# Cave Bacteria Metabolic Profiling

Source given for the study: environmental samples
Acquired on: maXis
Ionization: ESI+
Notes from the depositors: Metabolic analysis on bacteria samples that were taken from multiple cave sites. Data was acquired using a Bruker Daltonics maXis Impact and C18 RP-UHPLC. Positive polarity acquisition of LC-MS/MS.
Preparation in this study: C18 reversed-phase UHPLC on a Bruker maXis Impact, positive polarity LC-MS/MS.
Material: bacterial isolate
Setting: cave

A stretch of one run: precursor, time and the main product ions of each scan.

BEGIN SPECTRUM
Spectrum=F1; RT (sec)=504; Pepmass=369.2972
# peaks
93.0717  12%
94.0620  8%
95.0517  13%
98.0596  9%
106.0689  12%
107.0882  17%
109.1030  12%
111.0832  13%
123.1144  10%
125.1275  9%
127.1076  10%
133.1044  15%
133.9796  11%
136.1210  8%
147.1121  11%
158.9571  10%
165.0595  8%
166.9804  8%
172.0243  9%
181.1285  9%
183.0276  8%
185.1609  8%
186.8907  8%
190.0097  8%
191.1815  18%
214.0837  8%
215.0795  10%
215.1757  10%
239.1754  11%
243.1725  8%
247.0845  8%
267.0186  8%
280.2160  8%
311.2090  10%
327.2299  11%
369.2980  100%
END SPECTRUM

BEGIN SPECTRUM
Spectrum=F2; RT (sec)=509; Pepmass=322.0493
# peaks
99.0404  8%
109.0977  9%
109.9923  9%
127.0113  10%
138.1322  7%
140.0428  9%
149.0322  8%
153.1320  8%
153.9878  7%
167.0129  10%
169.0134  9%
172.0948  12%
185.0556  8%
186.0038  20%
197.9813  8%
200.9751  8%
203.2394  10%
205.1653  9%
216.0155  12%
225.1354  9%
227.9847  38%
230.0006  17%
245.9978  25%
246.9847  9%
248.0103  11%
253.0824  7%
258.0013  7%
260.0117  100%
260.9918  11%
261.0228  10%
278.0224  82%
279.0224  10%
290.0222  68%
308.0341  98%
309.0493  11%
322.0482  46%
END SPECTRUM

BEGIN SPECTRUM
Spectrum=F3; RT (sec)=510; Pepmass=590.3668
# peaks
85.0247  9%
105.0703  8%
107.0478  8%
108.0910  10%
164.9294  8%
175.1461  9%
184.8934  16%
196.0968  9%
205.0827  8%
216.0975  11%
218.1259  10%
233.1845  10%
234.1508  28%
235.1327  14%
249.1261  8%
262.1457  28%
275.9831  9%
278.1327  10%
280.1537  26%
291.1993  11%
301.1367  8%
306.1830  8%
358.2010  8%
361.2824  9%
418.2218  25%
470.3262  11%
474.2837  19%
475.2260  8%
475.2970  8%
478.2395  15%
528.3245  11%
530.3434  51%
531.3456  18%
534.3360  11%
588.3447  10%
590.3651  100%
END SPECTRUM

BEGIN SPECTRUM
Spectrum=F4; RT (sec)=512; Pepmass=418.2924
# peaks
105.0479  15%
107.9629  10%
108.0435  11%
109.0997  10%
123.0792  10%
133.9751  10%
138.1346  10%
155.0692  10%
164.9269  10%
167.9787  9%
173.1002  9%
186.1144  10%
189.0957  10%
189.1176  11%
196.1025  9%
203.1148  10%
206.1175  9%
227.0514  12%
232.0901  17%
243.8520  9%
254.1366  9%
259.1328  11%
259.8565  9%
269.1474  9%
282.2263  11%
305.1878  13%
306.1697  31%
307.1655  15%
307.1894  12%
332.1013  9%
371.2296  10%
375.2934  25%
382.2103  9%
416.2849  13%
416.3903  9%
418.2933  100%
END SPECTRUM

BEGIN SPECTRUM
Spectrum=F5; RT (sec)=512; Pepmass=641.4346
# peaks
111.1022  5%
117.0872  3%
184.8862  8%
184.9799  3%
186.1280  3%
192.0291  3%
195.1127  3%
197.0807  3%
219.0627  5%
231.1341  3%
243.8433  3%
255.1580  3%
284.8178  4%
292.2485  3%
297.0870  3%
301.1782  3%
331.2120  5%
344.8050  3%
355.2779  3%
368.2413  3%
371.2418  5%
388.9630  4%
390.2518  3%
400.9363  3%
426.2848  3%
448.2874  3%
453.7726  3%
472.1847  3%
502.3139  4%
504.3295  5%
505.3351  9%
539.8775  4%
563.3830  4%
606.4263  3%
638.3772  4%
641.4354  100%
END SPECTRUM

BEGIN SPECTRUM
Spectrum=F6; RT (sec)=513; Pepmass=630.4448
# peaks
112.0828  25%
115.0762  21%
117.0931  43%
118.0868  24%
157.1031  31%
157.1229  24%
169.1039  26%
173.0767  21%
173.1037  24%
175.1336  26%
184.8939  43%
186.1308  24%
199.0025  25%
233.1743  54%
235.1588  21%
259.2577  29%
273.1571  22%
273.1998  21%
287.2004  21%
295.1373  22%
305.9715  26%
313.1983  28%
331.2086  81%
349.2746  22%
389.2518  45%
429.2783  31%
430.2874  26%
445.2827  32%
447.2909  100%
448.2964  50%
479.7304  25%
505.3307  39%
563.3784  72%
621.4221  48%
627.3233  28%
627.5831  24%
END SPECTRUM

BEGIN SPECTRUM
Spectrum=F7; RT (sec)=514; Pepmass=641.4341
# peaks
99.0781  2%
101.0985  2%
117.0913  2%
163.0711  2%
176.1394  2%
177.0084  2%
184.8831  2%
189.0875  2%
229.1529  2%
233.1718  2%
244.1315  2%
282.8210  2%
283.2658  2%
284.8141  2%
287.0589  2%
289.1271  2%
312.9264  2%
325.1969  2%
359.2639  2%
361.2032  2%
388.2302  2%
390.2498  2%
390.3087  2%
402.2667  2%
447.2934  2%
447.3652  2%
448.3000  5%
487.3228  2%
505.3412  2%
575.7646  2%
621.4302  3%
632.0178  2%
641.4347  100%
END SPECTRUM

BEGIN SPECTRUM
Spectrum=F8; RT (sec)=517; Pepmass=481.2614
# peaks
94.0679  6%
125.0342  6%
129.0717  6%
146.0552  6%
152.1032  5%
155.0865  5%
162.1232  5%
162.9037  5%
164.9141  5%
172.0961  7%
184.8896  5%
190.1236  7%
207.0975  6%
213.8629  6%
236.1273  13%
237.1359  5%
239.1843  6%
249.1199  5%
254.9421  5%
272.1593  5%
301.1403  5%
308.9901  5%
318.1559  5%
326.1620  5%
336.1892  6%
343.2234  5%
345.1965  5%
367.9515  5%
372.4608  6%
408.3496  6%
413.2972  5%
440.3280  6%
442.2071  5%
462.4220  5%
479.3056  5%
481.2643  100%
END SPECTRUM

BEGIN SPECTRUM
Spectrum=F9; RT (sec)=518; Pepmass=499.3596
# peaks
78.9705  3%
91.0369  2%
107.9712  3%
123.0793  3%
139.0731  2%
158.9601  4%
166.0982  2%
170.1058  3%
172.0987  2%
184.8860  6%
190.1277  3%
194.0757  2%
205.0459  2%
219.1716  2%
243.1180  3%
252.1223  4%
254.0923  3%
257.1177  2%
301.2162  3%
321.9898  2%
335.2195  28%
336.2207  6%
351.0043  2%
368.0507  2%
372.0428  2%
384.2962  2%
388.1363  2%
416.2850  2%
425.9936  2%
440.1487  2%
454.2090  2%
479.2375  3%
496.2477  2%
496.3291  2%
497.3659  2%
499.3610  100%
END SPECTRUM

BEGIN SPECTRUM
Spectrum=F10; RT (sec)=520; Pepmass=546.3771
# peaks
90.9743  3%
91.0520  3%
161.0674  4%
179.0723  4%
190.0565  4%
207.0718  3%
207.1031  3%
217.1211  4%
225.0798  5%
225.1326  4%
235.1351  3%
243.1232  3%
258.1500  4%
275.0464  3%
276.1651  6%
283.9187  3%
289.0292  3%
289.1543  3%
315.1916  5%
319.3732  4%
322.1292  11%
322.1607  5%
377.2053  5%
378.2010  5%
379.2871  3%
419.1614  3%
434.2529  20%
435.2042  4%
435.2542  9%
436.2522  5%
437.2156  5%
489.3262  6%
528.4745  4%
543.3850  9%
544.3763  5%
546.3763  100%
END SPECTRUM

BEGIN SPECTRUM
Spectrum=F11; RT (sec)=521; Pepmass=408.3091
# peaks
119.0883  22%
122.0559  22%
136.0748  23%
139.1505  18%
144.0777  19%
145.1055  24%
145.9015  27%
149.1051  21%
177.0931  23%
178.1203  20%
184.9908  22%
190.1058  21%
193.0773  18%
206.1579  21%
211.0756  21%
221.1773  19%
243.2839  20%
250.1772  41%
254.2000  22%
265.1447  22%
283.2617  100%
284.2612  23%
292.9647  22%
293.0409  19%
297.1796  19%
299.3699  27%
315.2304  38%
330.7263  19%
343.1756  22%
349.1865  21%
361.1340  19%
365.1620  19%
367.2541  19%
392.2221  25%
405.4106  20%
406.3577  27%
END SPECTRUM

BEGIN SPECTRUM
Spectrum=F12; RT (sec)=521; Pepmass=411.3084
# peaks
83.0856  3%
101.0726  4%
107.0861  4%
112.0723  3%
113.9615  3%
131.0872  3%
136.1095  3%
145.0815  3%
147.1142  2%
153.1643  2%
163.1473  4%
167.0693  3%
170.9338  3%
174.9895  3%
176.1078  3%
177.0508  3%
181.0913  3%
191.1734  3%
194.1117  3%
199.0054  3%
202.0014  3%
213.0904  3%
215.9961  3%
229.9782  3%
240.1260  3%
242.2850  5%
247.1442  3%
268.1732  3%
293.8206  4%
297.0460  3%
301.1343  3%
357.3338  4%
357.9804  3%
366.3176  3%
391.0751  3%
411.3087  100%
END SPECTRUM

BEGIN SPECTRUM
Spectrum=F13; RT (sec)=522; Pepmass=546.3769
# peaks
122.1043  8%
133.0647  14%
164.9397  7%
170.1550  7%
179.0720  8%
184.8880  8%
200.1793  7%
213.0817  9%
215.1818  8%
229.0868  8%
243.0519  9%
258.1440  15%
271.1699  9%
276.1633  8%
289.9898  9%
305.2488  9%
322.1264  19%
323.1333  8%
337.1703  7%
339.1845  8%
342.7707  9%
375.8521  8%
378.2417  8%
419.2306  7%
434.2496  26%
435.2555  25%
481.2563  16%
482.2608  8%
485.3809  8%
489.3152  11%
530.5562  9%
541.9951  7%
543.3877  17%
544.3530  29%
544.3899  24%
546.3759  100%
END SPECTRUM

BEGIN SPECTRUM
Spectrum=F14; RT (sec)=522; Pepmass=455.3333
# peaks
110.9828  9%
119.0745  8%
135.1165  9%
141.0681  8%
147.1190  7%
149.1367  7%
165.1746  11%
172.0965  16%
175.0305  7%
184.8880  7%
188.1185  9%
191.2421  7%
211.0611  9%
251.1351  8%
286.8334  10%
290.2132  8%
291.9700  7%
295.0793  10%
303.0993  7%
315.1351  7%
319.2276  7%
337.1813  9%
345.7507  8%
346.1426  7%
350.1929  8%
361.1995  8%
396.2218  8%
403.8312  9%
409.1937  8%
409.3344  9%
412.3280  8%
413.2043  9%
426.8843  10%
453.2462  12%
453.3258  7%
455.3345  100%
END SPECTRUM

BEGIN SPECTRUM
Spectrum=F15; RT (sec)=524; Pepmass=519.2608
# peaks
151.1461  2%
164.1874  2%
172.0981  1%
174.1270  2%
181.0645  1%
184.8911  2%
226.8747  1%
229.1499  2%
248.1238  2%
249.1294  2%
251.0462  5%
251.1131  2%
252.0494  2%
254.0828  1%
261.1503  2%
264.1550  2%
266.1420  2%
276.1483  1%
280.1398  2%
307.1092  5%
307.1460  2%
333.3378  2%
355.3788  1%
363.1716  11%
364.1776  2%
419.2426  2%
420.2364  6%
441.3437  2%
457.3073  2%
475.2917  2%
476.3102  1%
516.3370  3%
517.2192  3%
517.3622  7%
517.4464  2%
519.2610  100%
END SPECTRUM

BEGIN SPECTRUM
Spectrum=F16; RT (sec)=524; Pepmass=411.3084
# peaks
86.0580  9%
95.0828  12%
129.9698  8%
147.0853  10%
159.9789  8%
161.0972  9%
161.1351  10%
179.1465  9%
185.0908  8%
187.1083  9%
192.9917  9%
198.0979  9%
217.0169  9%
222.1095  10%
226.0073  9%
226.9646  9%
241.2763  10%
249.2235  11%
250.1728  9%
251.1807  9%
253.0635  9%
258.1642  8%
262.0369  10%
281.0888  13%
289.2827  11%
293.1974  9%
295.2774  14%
296.8575  9%
304.3187  10%
308.9202  8%
314.1091  10%
345.1817  9%
363.2475  9%
374.2968  10%
391.1851  16%
411.3087  100%
END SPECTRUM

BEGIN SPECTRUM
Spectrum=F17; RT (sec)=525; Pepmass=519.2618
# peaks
84.0926  1%
124.1203  2%
169.0523  2%
172.1001  3%
196.9163  2%
200.8593  1%
209.1107  2%
209.8184  2%
222.7530  2%
223.1121  2%
240.8845  1%
248.1263  2%
251.0471  7%
252.0497  2%
273.1409  2%
287.1266  2%
307.1090  9%
308.1164  3%
313.2749  1%
317.1677  2%
338.3652  2%
344.1708  2%
346.3056  1%
347.1791  2%
348.0723  2%
363.1714  15%
364.1761  3%
419.2354  5%
427.3529  1%
449.8268  2%
475.2884  1%
479.2690  2%
505.2445  2%
517.2258  4%
517.3592  2%
519.2618  100%
END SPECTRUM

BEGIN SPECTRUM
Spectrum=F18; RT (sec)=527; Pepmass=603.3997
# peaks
116.0702  7%
130.1584  7%
133.0224  7%
139.1297  7%
147.0784  7%
157.1086  7%
169.9170  7%
177.1412  9%
206.1409  7%
223.1405  11%
274.1431  8%
279.2096  10%
290.1396  7%
292.1611  8%
301.1882  8%
313.1888  9%
325.2089  13%
335.1968  10%
346.2841  7%
387.2623  8%
389.2081  9%
400.0939  8%
409.2711  18%
409.3677  7%
410.2713  11%
462.2959  14%
491.2756  8%
521.3979  7%
522.4009  8%
541.1038  9%
542.3345  8%
543.3823  16%
544.3775  13%
598.3976  7%
599.3997  7%
603.3975  100%
END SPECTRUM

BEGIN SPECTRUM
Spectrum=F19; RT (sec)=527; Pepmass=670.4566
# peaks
119.0878  3%
134.0676  2%
154.1131  2%
172.1024  3%
173.0903  3%
177.0565  2%
185.8927  2%
186.1231  2%
222.0835  2%
254.1976  2%
256.1186  3%
261.1403  2%
269.2144  2%
283.2634  3%
301.1334  3%
315.2057  3%
316.2026  2%
319.1739  2%
326.1450  3%
332.1845  9%
343.2010  5%
361.2301  3%
379.2221  4%
387.2348  2%
388.2367  3%
421.2581  4%
422.2631  3%
447.2938  5%
497.2784  3%
505.3329  2%
507.3471  2%
519.2662  4%
571.5720  2%
605.2744  3%
667.3962  3%
670.4594  100%
END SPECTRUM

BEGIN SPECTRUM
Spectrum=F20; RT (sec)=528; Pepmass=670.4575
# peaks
105.0707  3%
139.0807  2%
148.0759  2%
172.0938  5%
197.1308  6%
233.1752  2%
263.1074  2%
295.2328  2%
315.2014  3%
316.1005  2%
323.1512  3%
343.2043  5%
344.2100  2%
353.1205  2%
355.2304  2%
361.2161  3%
363.1734  3%
388.2515  3%
389.2542  4%
407.3416  2%
417.2688  3%
421.2603  3%
422.2638  3%
428.3089  2%
447.2967  2%
477.3279  2%
497.2704  4%
505.3414  3%
506.3408  3%
519.2539  3%
548.3652  2%
563.3730  3%
574.9090  2%
623.0674  2%
667.4191  3%
670.4595  100%
END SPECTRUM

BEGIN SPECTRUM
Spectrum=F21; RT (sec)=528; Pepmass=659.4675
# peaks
108.0832  20%
115.0746  20%
117.0925  48%
138.0535  17%
157.1212  28%
175.1313  82%
177.0092  17%
184.8931  36%
233.1768  18%
249.0771  18%
256.1577  19%
313.2068  41%
331.2195  70%
351.1957  19%
353.9315  17%
387.2471  21%
389.2529  96%
445.2713  18%
447.2962  98%
487.4522  18%
503.3268  23%
504.3190  25%
505.3385  84%
506.3423  39%
519.2626  100%
520.2692  34%
561.3643  33%
563.3757  79%
564.3776  22%
603.4103  19%
616.1747  21%
619.1904  36%
621.4189  30%
622.4246  19%
657.4111  20%
657.4742  19%
END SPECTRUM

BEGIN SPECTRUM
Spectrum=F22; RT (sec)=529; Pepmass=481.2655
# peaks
95.0522  7%
107.0853  7%
113.0957  5%
124.0875  6%
131.0855  5%
155.0476  5%
157.0191  7%
172.0982  13%
177.0912  6%
184.0869  5%
191.1797  6%
192.8793  5%
194.0793  5%
197.0481  6%
213.8347  5%
223.1722  6%
225.1424  6%
231.1082  5%
238.9456  6%
245.0745  6%
253.1626  6%
254.1092  6%
256.1539  6%
280.2541  5%
304.1501  7%
311.1966  6%
331.1735  6%
379.2139  5%
388.2711  6%
391.2025  7%
412.2288  5%
434.3107  5%
437.1738  6%
451.7191  5%
478.3347  6%
481.2648  100%
END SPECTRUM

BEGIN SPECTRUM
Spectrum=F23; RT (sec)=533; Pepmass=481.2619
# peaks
89.9421  4%
107.0830  4%
122.0298  4%
125.0900  5%
137.1274  4%
147.1096  5%
148.0731  5%
158.0016  6%
171.0172  6%
172.0970  8%
177.0484  5%
184.8925  6%
186.1119  8%
186.9835  5%
195.1047  8%
209.0275  4%
215.1354  4%
225.1306  5%
227.0907  4%
254.0958  4%
315.1956  5%
319.1676  4%
335.2975  5%
343.2180  4%
353.2129  5%
357.1640  6%
366.1773  4%
380.3362  5%
392.4251  5%
419.3573  5%
425.3707  4%
441.2886  5%
478.3198  5%
478.5042  5%
479.3528  11%
481.2612  100%
END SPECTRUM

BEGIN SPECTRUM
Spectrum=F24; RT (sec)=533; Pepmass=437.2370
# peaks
59.9591  5%
95.0868  5%
97.0997  5%
119.0855  5%
133.1047  5%
143.0846  10%
153.0512  5%
154.0167  5%
163.1176  5%
167.7910  5%
173.0116  5%
173.0927  7%
179.0908  4%
182.0451  5%
184.8870  16%
191.0061  6%
193.0831  6%
198.0506  5%
198.0758  5%
216.1220  5%
219.1807  5%
294.1960  5%
297.1731  5%
301.2200  7%
324.1802  5%
328.1759  5%
329.0082  5%
344.2632  5%
391.2761  5%
397.3134  6%
422.9635  5%
434.2971  5%
434.3470  7%
435.1384  5%
435.3926  5%
437.2378  100%
END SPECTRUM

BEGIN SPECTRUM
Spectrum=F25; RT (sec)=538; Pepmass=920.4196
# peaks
83.0875  3%
85.0284  4%
117.0937  4%
145.0471  3%
156.0610  3%
193.0912  3%
266.1719  3%
285.2366  3%
297.2448  3%
299.0124  4%
299.2574  13%
327.2903  3%
356.2802  9%
374.2845  4%
416.3019  5%
426.2973  3%
504.1155  4%
576.1497  4%
577.1479  9%
578.1574  5%
597.1859  3%
604.1525  5%
605.1533  4%
606.1566  3%
607.1219  3%
619.1266  3%
632.1562  4%
633.1498  4%
634.1478  6%
715.2320  4%
716.2283  3%
760.5466  4%
917.5877  9%
918.1190  3%
918.4066  4%
920.4168  100%
END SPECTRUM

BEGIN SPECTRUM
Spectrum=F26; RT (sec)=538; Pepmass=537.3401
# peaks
95.0886  12%
111.1085  11%
139.1223  12%
167.0706  20%
172.1021  16%
175.1568  11%
177.0546  13%
181.1215  16%
195.0658  26%
204.9890  12%
213.0770  48%
214.0767  21%
226.0671  11%
236.1285  25%
249.1132  13%
251.1194  11%
254.1387  32%
255.1411  14%
256.2675  14%
296.1491  12%
307.1097  17%
365.1924  15%
386.1613  14%
425.2171  13%
441.2159  28%
442.2250  15%
475.3020  12%
477.3170  16%
496.4059  11%
497.2795  87%
498.2798  29%
499.2918  20%
534.3726  11%
535.3287  11%
535.4195  15%
537.3401  100%
END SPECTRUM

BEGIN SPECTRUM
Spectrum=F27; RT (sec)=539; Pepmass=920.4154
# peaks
97.0258  3%
109.0997  4%
174.0743  3%
202.0694  4%
249.8637  3%
285.2428  3%
299.2587  7%
313.2688  5%
339.2572  4%
352.8048  4%
369.2656  3%
374.2924  7%
387.2701  3%
416.2948  3%
440.3191  3%
444.3137  3%
446.7156  3%
545.1334  3%
559.1418  3%
577.1593  6%
583.2452  3%
604.1400  5%
605.0557  3%
605.1597  5%
621.1402  4%
631.1729  3%
633.1436  4%
634.1482  14%
635.1590  4%
707.5273  3%
715.3956  3%
917.5808  3%
918.4192  9%
918.5565  5%
918.6093  3%
920.4161  100%
END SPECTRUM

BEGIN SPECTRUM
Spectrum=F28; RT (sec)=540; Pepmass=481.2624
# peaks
101.0585  6%
133.0860  5%
135.0770  5%
135.1163  6%
145.1005  5%
150.0896  5%
159.9687  5%
171.0895  5%
172.0999  5%
173.0974  5%
177.0531  5%
183.1512  5%
187.1516  6%
188.8387  6%
212.1683  5%
218.2247  5%
218.9153  5%
234.0867  5%
235.1310  5%
235.9120  5%
252.0996  5%
254.0531  5%
256.0666  6%
271.0582  5%
284.8109  5%
301.7266  5%
302.8186  5%
303.1785  5%
304.2420  5%
310.0283  5%
344.2770  5%
347.2969  6%
437.3057  5%
469.0363  5%
479.2666  14%
481.2615  100%
END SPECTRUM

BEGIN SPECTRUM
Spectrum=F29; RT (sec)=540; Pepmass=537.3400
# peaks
85.0704  11%
107.0496  11%
136.0885  12%
151.0799  12%
158.0918  11%
167.0719  17%
177.0518  12%
184.8898  16%
185.8865  10%
191.1060  26%
193.0853  11%
195.0646  11%
195.1097  11%
208.1656  11%
213.0757  44%
219.1025  11%
236.1259  19%
251.0504  14%
254.1362  19%
284.3002  12%
327.0057  11%
363.1761  14%
366.1959  11%
423.1984  24%
427.3150  13%
441.2145  28%
475.3168  14%
477.3152  19%
492.3111  11%
496.3831  11%
497.2768  100%
498.2844  19%
500.2998  11%
535.3173  54%
535.4285  11%
537.3364  61%
END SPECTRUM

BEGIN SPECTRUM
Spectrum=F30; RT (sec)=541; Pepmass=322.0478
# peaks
109.0974  7%
124.1087  8%
138.0338  7%
140.0919  7%
153.9799  14%
172.1017  7%
183.0111  9%
184.8875  9%
185.8889  7%
186.0091  19%
197.9750  11%
201.0158  11%
213.0229  13%
215.0372  17%
216.0181  14%
218.0100  10%
227.9842  30%
229.9999  16%
230.0558  8%
241.9089  8%
245.9907  27%
248.0091  17%
251.1301  15%
260.0118  60%
260.9931  8%
261.0121  12%
278.0227  100%
279.0209  10%
290.0206  62%
291.0254  7%
303.7666  9%
308.0334  82%
308.0724  8%
309.0396  8%
319.1413  7%
322.0456  48%
END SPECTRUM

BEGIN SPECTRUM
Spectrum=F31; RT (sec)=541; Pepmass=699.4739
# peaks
117.0899  5%
118.1000  3%
158.9693  3%
172.0980  3%
173.0736  3%
175.1310  4%
184.8911  3%
185.1335  3%
187.0588  3%
233.1768  4%
244.1618  2%
298.9494  3%
303.1226  2%
307.1469  2%
317.1275  3%
352.1735  3%
371.7579  2%
389.2514  5%
390.2448  3%
392.3051  2%
413.2192  2%
429.2848  3%
447.2963  5%
449.2964  3%
463.1732  3%
470.3145  3%
487.3153  2%
502.8275  2%
505.3291  4%
506.3300  2%
622.4302  3%
627.6459  3%
657.5755  2%
680.2676  2%
680.4750  2%
699.4758  100%
END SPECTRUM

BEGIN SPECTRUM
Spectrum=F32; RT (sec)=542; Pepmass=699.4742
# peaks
117.0937  2%
123.0436  2%
157.1275  2%
164.0112  2%
191.0711  2%
215.1505  2%
217.8691  2%
243.1379  3%
264.1576  2%
269.0715  2%
278.2357  2%
289.1364  3%
312.2899  2%
315.1976  2%
332.2113  2%
345.1990  3%
346.7861  3%
363.2943  2%
366.2327  2%
374.1917  2%
380.2104  2%
381.2641  2%
389.2485  3%
398.3045  2%
447.2937  2%
447.7321  2%
503.3401  2%
505.3418  2%
535.4622  2%
563.3810  5%
565.3706  3%
621.4165  2%
653.2448  2%
679.4526  2%
697.5366  2%
699.4737  100%
END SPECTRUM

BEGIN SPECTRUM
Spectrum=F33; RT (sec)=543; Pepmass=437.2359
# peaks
123.1075  5%
135.0792  4%
135.1160  4%
144.0676  5%
145.1026  5%
148.1160  4%
149.0974  5%
160.9630  4%
169.1008  4%
172.0924  10%
184.8880  19%
186.0190  4%
193.0629  4%
195.1399  5%
203.1170  4%
203.1737  4%
211.1730  4%
212.0955  6%
254.1331  5%
265.1342  4%
278.1097  4%
285.2221  4%
289.1229  4%
293.1080  5%
297.0998  4%
297.1238  4%
300.0743  4%
343.2263  6%
350.1880  5%
363.0670  4%
374.3033  4%
379.1685  4%
389.2811  4%
430.3810  6%
435.2127  4%
437.2350  100%
END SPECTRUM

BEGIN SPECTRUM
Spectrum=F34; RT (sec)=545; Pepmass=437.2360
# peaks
100.9704  7%
107.0846  6%
109.1016  7%
115.9604  8%
131.0004  9%
149.0173  6%
172.0983  9%
172.9900  8%
179.1060  7%
184.8878  12%
185.8889  11%
191.0090  6%
203.1766  6%
236.7612  9%
239.1499  8%
240.1007  7%
243.0729  7%
252.8763  9%
264.1577  6%
267.1741  6%
271.3099  7%
275.1839  9%
278.0767  6%
283.1413  6%
285.0712  7%
308.2245  6%
346.7891  6%
348.2974  7%
389.2953  13%
391.2424  6%
396.1732  7%
418.3467  6%
422.3447  8%
434.3226  9%
435.2260  12%
437.2355  100%
END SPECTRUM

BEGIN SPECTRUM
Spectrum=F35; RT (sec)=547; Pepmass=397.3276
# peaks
92.0598  6%
95.0786  6%
105.0720  8%
107.0824  6%
109.1036  8%
115.9624  9%
116.9857  6%
124.9338  6%
132.9986  7%
133.9746  7%
137.0965  6%
149.0997  7%
151.0039  6%
153.0419  6%
158.9916  6%
164.1155  7%
169.0981  6%
181.1281  7%
186.1084  6%
193.0517  6%
197.0717  6%
210.0969  7%
215.0498  7%
218.2037  7%
224.1426  6%
226.0603  7%
227.2034  7%
241.1921  7%
275.1144  6%
290.1682  7%
327.2422  6%
329.3095  8%
349.2325  6%
351.2488  7%
352.2293  7%
397.3284  100%
END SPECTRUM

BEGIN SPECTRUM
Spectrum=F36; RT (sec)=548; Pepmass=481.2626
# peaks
93.0715  4%
109.1015  3%
115.0694  3%
129.0509  4%
135.0444  4%
137.0615  3%
138.1131  4%
172.0965  3%
191.1810  4%
192.1772  4%
194.0794  5%
211.0690  3%
215.1519  4%
220.8839  3%
238.0504  4%
251.0618  3%
253.1480  4%
257.2762  3%
259.2472  3%
288.9808  5%
303.0775  3%
310.1248  3%
310.8811  3%
319.2761  5%
323.2130  4%
330.6853  4%
366.1907  4%
370.2871  3%
383.3251  4%
390.1740  4%
412.3669  3%
441.2931  3%
479.2423  10%
479.3372  4%
479.4370  4%
481.2594  100%
END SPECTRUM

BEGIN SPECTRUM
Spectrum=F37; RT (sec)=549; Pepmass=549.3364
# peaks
50.0217  7%
95.0850  9%
121.0616  10%
139.0750  37%
167.0703  58%
172.1013  8%
183.0634  18%
185.0037  6%
185.0803  100%
186.0826  9%
201.0796  9%
203.0925  9%
225.0733  13%
251.1658  6%
265.0677  9%
267.0773  7%
305.1677  6%
308.1546  7%
325.0833  8%
376.1872  6%
377.1913  9%
379.2084  21%
380.2080  6%
431.3053  7%
434.2539  9%
437.2133  21%
439.2242  14%
440.2273  11%
481.2600  9%
491.3335  45%
492.3272  16%
546.3738  13%
546.4935  6%
547.3718  8%
547.4858  6%
549.3355  47%
END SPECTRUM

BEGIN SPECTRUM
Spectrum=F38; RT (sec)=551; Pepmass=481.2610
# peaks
95.0857  6%
112.1184  6%
116.0633  4%
128.0662  5%
135.0053  5%
184.8871  4%
186.1114  4%
189.1255  4%
189.1665  6%
199.0302  4%
205.1593  4%
217.1688  4%
224.1698  4%
228.2387  4%
242.1690  4%
255.0940  5%
270.0641  4%
275.1149  5%
287.0753  4%
296.9118  4%
297.1105  4%
304.8732  5%
312.1493  4%
328.9134  4%
347.1745  5%
370.2690  4%
416.3653  5%
427.0560  6%
435.3236  4%
442.3275  4%
470.9968  4%
478.3571  4%
479.0463  5%
479.2588  6%
479.3282  6%
481.2607  100%
END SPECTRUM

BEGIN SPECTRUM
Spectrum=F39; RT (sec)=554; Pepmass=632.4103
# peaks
90.9779  8%
137.0943  8%
170.0820  7%
203.1087  6%
215.1055  6%
226.8742  7%
244.1345  11%
261.2003  6%
268.9876  6%
285.1486  6%
287.0040  6%
290.1357  10%
294.1767  9%
295.1025  6%
299.0564  6%
300.0635  7%
306.1430  6%
308.1457  9%
344.1734  7%
355.0763  12%
356.0688  7%
357.0677  8%
360.0398  7%
371.0916  7%
433.2497  8%
459.2432  9%
460.2749  12%
495.5012  9%
516.3352  9%
517.3419  7%
568.4131  6%
571.3705  13%
572.3890  19%
573.3993  10%
630.3992  14%
632.4125  100%
END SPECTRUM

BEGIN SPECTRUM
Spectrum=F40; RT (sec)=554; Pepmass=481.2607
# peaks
83.0856  5%
109.0996  6%
111.1145  4%
125.0918  4%
142.0872  4%
149.0029  4%
149.0951  4%
149.1339  4%
155.0862  4%
166.9160  5%
169.7970  4%
177.0909  6%
179.0734  4%
184.8895  4%
193.0465  4%
195.1762  4%
209.0210  4%
220.9847  4%
221.0803  4%
223.1001  7%
234.8992  4%
235.1705  4%
242.8457  6%
243.2001  4%
272.1456  4%
287.1628  4%
310.1190  5%
332.9633  4%
335.1604  4%
345.1994  4%
347.7821  4%
359.3989  4%
372.6940  4%
415.1857  5%
479.2916  6%
481.2604  100%
END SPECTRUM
